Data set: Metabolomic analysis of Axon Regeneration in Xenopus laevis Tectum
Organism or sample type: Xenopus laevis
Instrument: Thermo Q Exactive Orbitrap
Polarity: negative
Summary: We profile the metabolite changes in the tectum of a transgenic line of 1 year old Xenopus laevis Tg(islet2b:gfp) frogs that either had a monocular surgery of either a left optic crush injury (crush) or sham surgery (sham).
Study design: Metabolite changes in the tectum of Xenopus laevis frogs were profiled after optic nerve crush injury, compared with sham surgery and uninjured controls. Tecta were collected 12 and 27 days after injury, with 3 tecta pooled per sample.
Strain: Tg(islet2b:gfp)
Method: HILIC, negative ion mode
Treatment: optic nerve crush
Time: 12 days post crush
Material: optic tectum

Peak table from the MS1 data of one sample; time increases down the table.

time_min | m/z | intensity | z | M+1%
1.88 | 177.8441 | 1.4e4 | - | -
1.88 | 368.0842 | 1.4e4 | - | -
1.88 | 179.8413 | 1.4e4 | - | -
1.88 | 441.6812 | 1.3e4 | - | -
1.88 | 128.8771 | 1.3e4 | - | -
1.88 | 258.0467 | 1.2e4 | - | -
1.88 | 301.7694 | 1.2e4 | - | -
1.88 | 318.0873 | 1.2e4 | - | -
1.88 | 270.7513 | 1.2e4 | - | -
1.88 | 309.9585 | 1.2e4 | - | -
1.88 | 311.1690 | 1.1e4 | - | -
1.88 | 255.0155 | 1.1e4 | - | -
1.88 | 321.1029 | 1.1e4 | - | -
1.88 | 226.8237 | 1.0e4 | - | -
1.88 | 159.8444 | 9.9e3 | - | -
1.88 | 144.8927 | 9.8e3 | - | -
1.88 | 248.8872 | 9.7e3 | - | -
1.88 | 518.0746 | 9.2e3 | - | -
1.88 | 249.7892 | 9.1e3 | - | -
1.88 | 353.9085 | 8.8e3 | - | -
1.88 | 268.7533 | 8.7e3 | - | -
1.88 | 443.6784 | 8.5e3 | - | -
1.88 | 265.1482 | 8.3e3 | - | -
1.88 | 296.9816 | 8.1e3 | - | -
1.88 | 115.0026 | 8.0e3 | - | -
1.88 | 372.1303 | 7.9e3 | - | -
1.88 | 226.9782 | 7.6e3 | - | -
1.88 | 332.1231 | 7.5e3 | - | -
1.88 | 224.0772 | 7.4e3 | - | -
1.88 | 117.0182 | 7.2e3 | - | -
1.88 | 146.9074 | 7.1e3 | - | -
1.88 | 215.8683 | 6.8e3 | - | -
1.88 | 126.9040 | 6.7e3 | - | -
1.88 | 160.8380 | 6.5e3 | - | -
1.88 | 108.9345 | 6.3e3 | - | -
1.88 | 264.1356 | 6.2e3 | - | -
1.88 | 100.9038 | 6.2e3 | - | -
1.88 | 428.1217 | 6.1e3 | - | -
1.88 | 423.2073 | 6.1e3 | - | -
1.88 | 219.0903 | 6.0e3 | - | -
